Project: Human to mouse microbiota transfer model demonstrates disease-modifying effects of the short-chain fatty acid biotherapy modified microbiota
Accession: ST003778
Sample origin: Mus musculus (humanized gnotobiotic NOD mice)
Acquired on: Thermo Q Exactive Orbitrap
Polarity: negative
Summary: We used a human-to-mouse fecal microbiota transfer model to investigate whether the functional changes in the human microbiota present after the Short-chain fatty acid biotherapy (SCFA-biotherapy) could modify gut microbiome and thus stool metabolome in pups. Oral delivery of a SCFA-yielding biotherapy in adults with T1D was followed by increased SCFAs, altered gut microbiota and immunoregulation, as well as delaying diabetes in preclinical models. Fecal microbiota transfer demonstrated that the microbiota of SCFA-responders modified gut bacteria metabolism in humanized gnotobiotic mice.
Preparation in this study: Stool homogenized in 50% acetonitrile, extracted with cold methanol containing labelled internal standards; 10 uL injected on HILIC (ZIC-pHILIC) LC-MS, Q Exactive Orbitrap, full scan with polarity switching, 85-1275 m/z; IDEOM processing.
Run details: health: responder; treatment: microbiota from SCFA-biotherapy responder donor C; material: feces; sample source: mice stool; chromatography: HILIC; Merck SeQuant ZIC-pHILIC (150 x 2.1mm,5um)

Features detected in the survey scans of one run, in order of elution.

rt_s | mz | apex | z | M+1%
506 | 103.0400 | 8.5e5 | - | -
506 | 359.1150 | 6.1e5 | - | -
506 | 167.0461 | 4.2e5 | - | -
506 | 165.0441 | 3.6e5 | - | -
506 | 122.9675 | 2.9e5 | - | -
507 | 412.1837 | 2.9e5 | - | -
507 | 296.1130 | 2.6e5 | - | -
507 | 267.0982 | 2.5e5 | - | -
507 | 110.0246 | 2.5e5 | - | -
508 | 399.1018 | 1.2e6 | - | -
508 | 169.0142 | 1.1e6 | - | -
508 | 224.0673 | 8.4e5 | - | -
508 | 283.5659 | 8.3e5 | - | -
508 | 340.1025 | 5.9e5 | - | -
508 | 155.0714 | 4.7e5 | - | -
508 | 300.1079 | 4.5e5 | - | -
508 | 272.0603 | 4.2e5 | - | -
508 | 99.0087 | 2.7e5 | - | -
509 | 249.0880 | 1.3e6 | - | -
509 | 154.0621 | 9.8e5 | - | -
509 | 461.1081 | 9.8e5 | - | -
509 | 397.1718 | 3.3e5 | - | -
509 | 235.0825 | 2.6e5 | - | -
509 | 350.1248 | 2.5e5 | - | -
510 | 222.0441 | 1.9e6 | - | -
510 | 180.0666 | 1.2e6 | - | -
510 | 243.0985 | 8.1e5 | - | -
510 | 276.0982 | 4.5e5 | - | -
510 | 366.1189 | 3.2e5 | - | -
510 | 296.0445 | 2.5e5 | - | -
511 | 283.0642 | 2.2e6 | - | -
511 | 136.9913 | 9.4e5 | - | -
511 | 183.0298 | 8.9e5 | - | -
511 | 432.1222 | 5.0e5 | - | -
511 | 131.0713 | 4.7e5 | - | -
511 | 288.0555 | 2.9e5 | - | -
511 | 191.0826 | 2.8e5 | - | -
511 | 211.0084 | 2.5e5 | - | -
511 | 192.0668 | 1.6e6 | - | -
511 | 190.0728 | 1.0e6 | - | -
511 | 267.1238 | 5.3e5 | - | -
511 | 126.9528 | 4.8e5 | - | -
511 | 184.0251 | 3.5e5 | - | -
511 | 385.1724 | 3.3e5 | - | -
511 | 399.1404 | 2.7e5 | - | -
512 | 302.0814 | 1.1e6 | - | -
512 | 242.0778 | 4.7e5 | - | -
512 | 284.0899 | 3.2e5 | - | -
512 | 228.0514 | 3.0e5 | - | -
512 | 410.1465 | 2.9e5 | - | -
513 | 251.0561 | 1.4e6 | - | -
513 | 563.1510 | 7.6e5 | - | -
513 | 178.0509 | 6.4e5 | - | -
513 | 317.1146 | 5.4e5 | - | -
513 | 356.0937 | 4.5e5 | - | -
513 | 270.0707 | 3.9e5 | - | -
513 | 343.1303 | 3.6e5 | - | -
513 | 489.1992 | 3.5e5 | - | -
513 | 259.1493 | 3.2e5 | - | -
513 | 342.1181 | 3.1e5 | - | -
513 | 253.0832 | 3.0e5 | - | -
513 | 306.1461 | 2.8e5 | - | -
513 | 210.0408 | 2.7e5 | - | -
513 | 233.0237 | 2.6e5 | - | -
513 | 339.1195 | 2.6e5 | - | -
514 | 371.1579 | 1.2e6 | 1 | 20
514 | 212.0929 | 6.0e5 | - | -
514 | 248.0786 | 4.8e5 | - | -
514 | 111.0087 | 4.7e5 | - | -
514 | 415.1829 | 3.2e5 | - | -
514 | 220.0283 | 3.2e5 | - | -
514 | 319.1301 | 2.8e5 | - | -
514 | 123.0451 | 2.6e5 | - | -
515 | 244.1301 | 2.8e6 | - | -
515 | 248.1038 | 1.4e6 | - | -
515 | 206.9968 | 8.2e5 | - | -
515 | 290.0671 | 4.7e5 | - | -
515 | 347.1129 | 3.6e5 | - | -
515 | 278.1024 | 3.4e5 | - | -
515 | 309.1459 | 2.7e5 | - | -
516 | 373.1767 | 2.6e6 | 1 | 21
516 | 257.0668 | 2.0e6 | - | -
516 | 129.0557 | 3.9e5 | - | -
516 | 132.0666 | 3.8e5 | - | -
516 | 262.0390 | 2.9e5 | - | -
516 | 164.0716 | 2.6e5 | - | -
516 | 595.1305 | 2.5e5 | - | -
517 | 111.0199 | 2.3e6 | - | -
517 | 221.0125 | 9.6e5 | - | -
517 | 99.0450 | 3.7e5 | - | -
517 | 278.0885 | 2.9e5 | - | -
517 | 292.0832 | 2.4e5 | - | -
518 | 243.0436 | 9.9e5 | - | -
518 | 238.0832 | 8.4e5 | - | -
518 | 421.1332 | 3.3e5 | - | -
518 | 336.1674 | 2.7e5 | - | -
518 | 392.1823 | 2.7e5 | - | -
519 | 262.1206 | 5.1e5 | - | -
519 | 617.2627 | 5.0e5 | 2 | 68
519 | 333.0285 | 4.2e5 | - | -
519 | 354.1192 | 3.2e5 | - | -
519 | 345.1306 | 3.0e5 | - | -
519 | 116.0505 | 3.0e5 | - | -
519 | 300.1212 | 2.8e5 | - | -
520 | 163.0400 | 2.1e6 | 1 | 10
520 | 128.0352 | 1.2e6 | - | -
520 | 345.1780 | 7.8e5 | - | -
520 | 287.0926 | 7.5e5 | - | -
520 | 299.1249 | 5.7e5 | - | -
520 | 375.1306 | 5.6e5 | - | -
520 | 359.1461 | 3.7e5 | - | -
520 | 238.0362 | 3.6e5 | - | -
520 | 181.0341 | 3.0e5 | - | -
520 | 240.0990 | 2.6e5 | - | -
520 | 257.0783 | 2.6e5 | - | -
521 | 202.1084 | 1.7e6 | - | -
521 | 139.0400 | 1.2e6 | - | -
521 | 156.0667 | 1.2e6 | - | -
521 | 221.0932 | 1.1e6 | - | -
521 | 219.0877 | 3.8e5 | - | -
521 | 212.1039 | 3.6e5 | - | -
521 | 247.0395 | 3.3e5 | - | -
521 | 171.0776 | 3.1e5 | - | -
522 | 308.1260 | 4.6e5 | - | -
522 | 272.1138 | 4.5e5 | - | -
522 | 372.2138 | 2.8e5 | - | -
522 | 412.1538 | 2.8e5 | - | -
522 | 165.0417 | 2.1e6 | - | -
522 | 156.0778 | 1.5e6 | - | -
522 | 125.0243 | 1.3e6 | - | -
522 | 166.0541 | 9.1e5 | - | -
522 | 191.0019 | 6.7e5 | - | -
522 | 198.0408 | 6.2e5 | - | -
522 | 371.2661 | 3.9e5 | - | -
522 | 227.0231 | 3.2e5 | - | -
522 | 140.0352 | 3.1e5 | - | -
522 | 351.1557 | 3.0e5 | - | -
522 | 388.1726 | 2.9e5 | - | -
522 | 739.4964 | 2.7e5 | - | -
522 | 305.1159 | 2.7e5 | - | -
522 | 273.0975 | 2.6e5 | - | -
523 | 134.0471 | 2.0e6 | - | -
523 | 218.0669 | 9.3e5 | - | -
523 | 298.0929 | 8.2e5 | - | -
523 | 162.0772 | 5.7e5 | - | -
523 | 266.0897 | 4.0e5 | - | -
523 | 100.0403 | 3.6e5 | - | -
523 | 215.0669 | 3.5e5 | - | -
523 | 117.0193 | 3.4e5 | - | -
524 | 398.1683 | 7.7e5 | - | -
524 | 284.0774 | 3.6e5 | - | -
524 | 350.1466 | 3.4e5 | - | -
524 | 182.0822 | 3.1e5 | - | -
524 | 207.0507 | 3.1e5 | - | -
524 | 316.0680 | 3.1e5 | - | -
524 | 161.0819 | 2.5e5 | - | -
525 | 219.1066 | 7.1e5 | - | -
525 | 328.0708 | 4.3e5 | - | -
525 | 218.0128 | 3.5e5 | - | -
525 | 204.0332 | 3.4e5 | - | -
525 | 421.1613 | 3.3e5 | - | -
525 | 276.1093 | 3.0e5 | - | -
525 | 195.1140 | 2.9e5 | - | -
526 | 149.0719 | 6.4e5 | - | -
526 | 271.1136 | 4.8e5 | - | -
526 | 179.0826 | 4.8e5 | - | -
526 | 131.0349 | 3.9e5 | - | -
526 | 353.1346 | 3.1e5 | - | -
526 | 397.1720 | 3.0e5 | - | -
526 | 221.0565 | 2.8e5 | - | -
526 | 177.0676 | 2.6e5 | - | -
527 | 315.0659 | 1.7e6 | - | -
527 | 372.1890 | 6.9e5 | - | -
527 | 220.1189 | 3.6e5 | - | -
527 | 227.1038 | 2.6e5 | - | -
528 | 87.0086 | 2.3e6 | - | -
528 | 201.0405 | 1.8e6 | - | -
528 | 380.0981 | 7.3e5 | - | -
528 | 157.0506 | 5.3e5 | - | -
528 | 383.1273 | 5.2e5 | - | -
528 | 155.0237 | 3.7e5 | - | -
528 | 401.1077 | 3.4e5 | - | -
528 | 160.0404 | 3.0e5 | - | -
529 | 206.0458 | 2.0e6 | - | -
529 | 181.0177 | 9.5e5 | - | -
529 | 331.1019 | 6.3e5 | - | -
529 | 108.0215 | 5.2e5 | - | -
529 | 273.1098 | 3.2e5 | - | -
529 | 116.0174 | 2.6e5 | - | -
530 | 109.0294 | 1.2e6 | - | -
530 | 215.1288 | 9.0e5 | - | -
530 | 157.0869 | 6.3e5 | - | -
530 | 296.0769 | 4.2e5 | - | -
530 | 850.9194 | 3.3e5 | - | -
531 | 175.0248 | 1.3e6 | - | -
531 | 202.0291 | 9.7e5 | - | -
531 | 217.0830 | 8.4e5 | - | -
531 | 170.0822 | 4.5e5 | - | -
531 | 205.0355 | 3.0e5 | - | -
532 | 212.0564 | 2.8e6 | 1 | 11
532 | 145.0505 | 2.0e6 | - | -
532 | 428.5870 | 4.0e5 | - | -
532 | 225.1127 | 3.7e5 | - | -
532 | 221.0666 | 2.5e6 | - | -
532 | 160.0074 | 1.1e6 | - | -
532 | 358.1130 | 5.1e5 | - | -
532 | 443.0905 | 4.8e5 | - | -
532 | 857.1765 | 3.7e5 | - | -
532 | 169.0255 | 3.1e5 | - | -
532 | 203.0928 | 3.0e5 | - | -
532 | 182.9969 | 2.5e5 | - | -
533 | 219.0510 | 1.1e6 | - | -
533 | 205.0175 | 5.8e5 | - | -
533 | 107.0608 | 3.5e5 | - | -
533 | 355.1492 | 3.5e5 | - | -
533 | 317.1970 | 3.1e5 | - | -
533 | 235.1190 | 3.0e5 | - | -
533 | 313.0922 | 2.6e5 | - | -
533 | 308.0784 | 2.5e5 | - | -
533 | 304.0826 | 2.5e5 | - | -
534 | 157.0141 | 2.6e6 | - | -
534 | 113.0244 | 2.3e6 | - | -
534 | 289.0928 | 1.3e6 | - | -
534 | 428.0851 | 1.0e6 | - | -
534 | 213.1244 | 3.9e5 | - | -
534 | 206.0821 | 2.5e5 | - | -
534 | 302.1242 | 2.4e5 | - | -
535 | 850.4188 | 4.8e5 | 1 | 52
536 | 281.0664 | 8.6e5 | - | -
536 | 298.1064 | 7.7e5 | - | -
536 | 368.0989 | 3.2e5 | - | -
536 | 236.0788 | 2.8e5 | - | -
537 | 233.0666 | 1.8e6 | - | -
537 | 255.0988 | 1.5e6 | - | -
537 | 193.0175 | 6.6e5 | - | -
537 | 264.0184 | 4.1e5 | - | -
537 | 346.1141 | 4.1e5 | - | -
538 | 188.0563 | 1.9e6 | - | -
538 | 447.0924 | 5.2e5 | - | -
538 | 378.1665 | 4.3e5 | - | -
538 | 260.0234 | 3.4e5 | - | -
538 | 207.0666 | 3.1e5 | - | -
538 | 240.0622 | 2.8e5 | - | -
538 | 289.5661 | 2.6e5 | - | -
539 | 382.1617 | 1.3e6 | - | -
539 | 144.0302 | 1.1e6 | - | -
539 | 179.0565 | 2.9e5 | - | -
540 | 145.0658 | 9.9e5 | - | -
540 | 198.0231 | 2.8e5 | - | -
541 | 283.0466 | 3.5e5 | - | -
541 | 242.0129 | 2.9e5 | - | -
541 | 148.0697 | 2.6e5 | - | -
541 | 465.1521 | 2.5e5 | - | -
542 | 266.0667 | 8.3e5 | - | -
542 | 228.1353 | 3.1e5 | - | -
542 | 558.1441 | 2.9e5 | - | -
542 | 329.0871 | 2.6e5 | - | -
542 | 125.0436 | 2.5e5 | - | -
543 | 243.0873 | 9.0e5 | - | -
543 | 229.0365 | 7.3e5 | - | -
544 | 557.1408 | 8.8e5 | - | -
544 | 229.0982 | 7.2e5 | - | -
544 | 343.1025 | 7.0e5 | - | -
544 | 304.1514 | 4.4e5 | - | -
544 | 184.0438 | 4.2e5 | - | -
544 | 143.0713 | 3.1e5 | - | -
544 | 301.0509 | 3.0e5 | - | -
544 | 414.0867 | 2.7e5 | - | -
544 | 197.0819 | 2.6e5 | - | -
544 | 377.1030 | 2.5e5 | - | -
545 | 129.0193 | 1.9e6 | - | -
545 | 177.0403 | 1.3e6 | - | -
545 | 267.1100 | 9.0e5 | - | -
545 | 322.0925 | 5.6e5 | - | -
545 | 437.1561 | 3.7e5 | - | -
545 | 603.2528 | 2.9e5 | - | -
545 | 230.0293 | 2.5e5 | - | -
546 | 262.0829 | 1.6e6 | - | -
546 | 240.0991 | 3.0e5 | - | -
547 | 330.1154 | 1.2e6 | 2 | 37
547 | 209.0821 | 8.6e5 | - | -
547 | 243.0512 | 3.6e5 | - | -
547 | 258.0617 | 2.8e5 | - | -
547 | 276.1007 | 2.7e5 | - | -
548 | 247.0282 | 6.2e5 | - | -
548 | 266.1030 | 5.5e5 | - | -
548 | 294.1463 | 3.9e5 | - | -
548 | 314.1238 | 3.7e5 | - | -
548 | 339.1316 | 3.5e5 | - | -
548 | 272.0892 | 2.8e5 | - | -
548 | 177.0768 | 2.6e5 | - | -
549 | 261.1092 | 2.5e6 | - | -
549 | 142.0509 | 9.5e5 | - | -
549 | 178.0180 | 6.7e5 | - | -
549 | 130.0509 | 5.8e5 | - | -
549 | 348.1284 | 2.7e5 | - | -
550 | 269.0666 | 2.3e6 | 1 | 16
550 | 148.0768 | 8.6e5 | - | -
550 | 156.0303 | 8.3e5 | - | -
550 | 144.0666 | 7.3e5 | - | -
550 | 292.5262 | 2.9e5 | - | -
550 | 389.1558 | 2.5e5 | - | -
551 | 263.0344 | 9.8e5 | - | -
551 | 431.0971 | 8.5e5 | 1 | 31
551 | 300.1218 | 4.3e5 | - | -
551 | 399.1412 | 3.9e5 | - | -
551 | 311.1093 | 3.7e5 | - | -
551 | 331.1631 | 3.0e5 | - | -
552 | 117.0557 | 1.9e6 | - | -
552 | 234.0630 | 1.6e6 | - | -
552 | 207.0877 | 1.1e6 | - | -
552 | 248.1141 | 1.1e6 | - | -
552 | 222.0779 | 5.8e5 | - | -
552 | 256.1304 | 3.8e5 | - | -
552 | 486.2098 | 2.7e5 | - | -
552 | 282.0615 | 2.6e5 | - | -
553 | 537.1243 | 1.6e6 | - | -
553 | 307.0495 | 1.1e6 | - | -
553 | 166.0512 | 9.8e5 | - | -
553 | 169.0506 | 9.4e5 | - | -
553 | 191.0020 | 5.3e5 | - | -
553 | 291.0543 | 5.2e5 | - | -
553 | 284.0905 | 4.8e5 | - | -
553 | 318.0662 | 3.9e5 | - | -
553 | 342.1189 | 3.6e5 | - | -
553 | 297.0367 | 2.7e5 | - | -
554 | 206.0458 | 2.0e6 | - | -
554 | 303.0725 | 1.1e6 | - | -
554 | 292.0244 | 8.8e5 | - | -
554 | 329.0674 | 7.9e5 | - | -
554 | 211.0281 | 7.4e5 | - | -
554 | 347.1248 | 6.7e5 | - | -
554 | 254.9816 | 6.4e5 | - | -
554 | 221.0128 | 5.7e5 | - | -
554 | 344.1824 | 4.8e5 | - | -
554 | 120.0454 | 4.1e5 | - | -
554 | 388.1723 | 3.5e5 | - | -
554 | 178.0874 | 2.8e5 | - | -
554 | 405.1987 | 2.5e5 | - | -
554 | 585.0555 | 7.3e5 | - | -
554 | 251.0231 | 4.5e5 | - | -
554 | 268.5607 | 4.2e5 | - | -
554 | 357.1669 | 2.7e5 | - | -
555 | 174.0559 | 2.3e6 | - | -
555 | 191.0560 | 1.0e6 | - | -
555 | 404.1956 | 7.3e5 | 2 | 38
555 | 169.0617 | 5.7e5 | - | -
555 | 151.0400 | 4.9e5 | - | -
555 | 166.0700 | 3.9e5 | - | -
555 | 280.0945 | 3.5e5 | - | -
555 | 204.0335 | 3.3e5 | - | -
555 | 349.1403 | 2.9e5 | - | -
555 | 300.1083 | 2.5e5 | - | -
556 | 371.2184 | 1.0e6 | - | -
556 | 260.1135 | 4.8e5 | - | -
556 | 538.1276 | 4.5e5 | - | -
556 | 370.1142 | 3.2e5 | - | -
556 | 403.1250 | 3.0e5 | - | -
556 | 213.1134 | 2.7e5 | - | -
556 | 97.0294 | 2.5e5 | - | -
557 | 268.0592 | 1.3e6 | - | -
557 | 238.0833 | 1.2e6 | - | -
557 | 167.0019 | 6.9e5 | - | -
557 | 210.0408 | 6.7e5 | - | -
557 | 191.0826 | 5.5e5 | - | -
557 | 267.1352 | 3.5e5 | - | -
557 | 261.0874 | 3.5e5 | - | -
557 | 331.1500 | 3.1e5 | - | -
557 | 123.0325 | 2.9e5 | - | -
557 | 183.0492 | 2.8e5 | - | -
557 | 466.2026 | 2.8e5 | - | -
557 | 200.0928 | 2.6e5 | - | -
558 | 184.0615 | 1.4e6 | - | -
558 | 282.1099 | 9.4e5 | - | -
558 | 248.0565 | 4.4e5 | - | -
558 | 833.8759 | 3.7e5 | 2 | 87
558 | 112.0403 | 3.6e5 | - | -
558 | 321.0826 | 3.1e5 | - | -
558 | 415.1736 | 2.6e5 | - | -
559 | 134.0472 | 2.2e6 | - | -
559 | 173.0455 | 2.1e6 | - | -
559 | 222.9740 | 1.0e6 | - | -
559 | 327.1323 | 8.3e5 | - | -
559 | 235.0704 | 6.6e5 | - | -
559 | 179.0462 | 6.4e5 | - | -
559 | 195.0771 | 5.8e5 | - | -
559 | 530.1283 | 5.5e5 | - | -
559 | 327.1679 | 4.2e5 | - | -
559 | 345.1306 | 4.0e5 | - | -
559 | 414.1407 | 3.6e5 | - | -
559 | 407.1556 | 2.9e5 | - | -
559 | 295.0821 | 2.6e5 | - | -
560 | 182.0459 | 2.7e6 | - | -
560 | 268.0943 | 1.3e6 | - | -
560 | 273.0613 | 1.1e6 | - | -
560 | 138.0560 | 8.9e5 | - | -
560 | 236.1039 | 8.2e5 | - | -
560 | 390.0498 | 4.9e5 | - | -
560 | 267.0982 | 4.1e5 | - | -
560 | 284.1259 | 3.5e5 | - | -
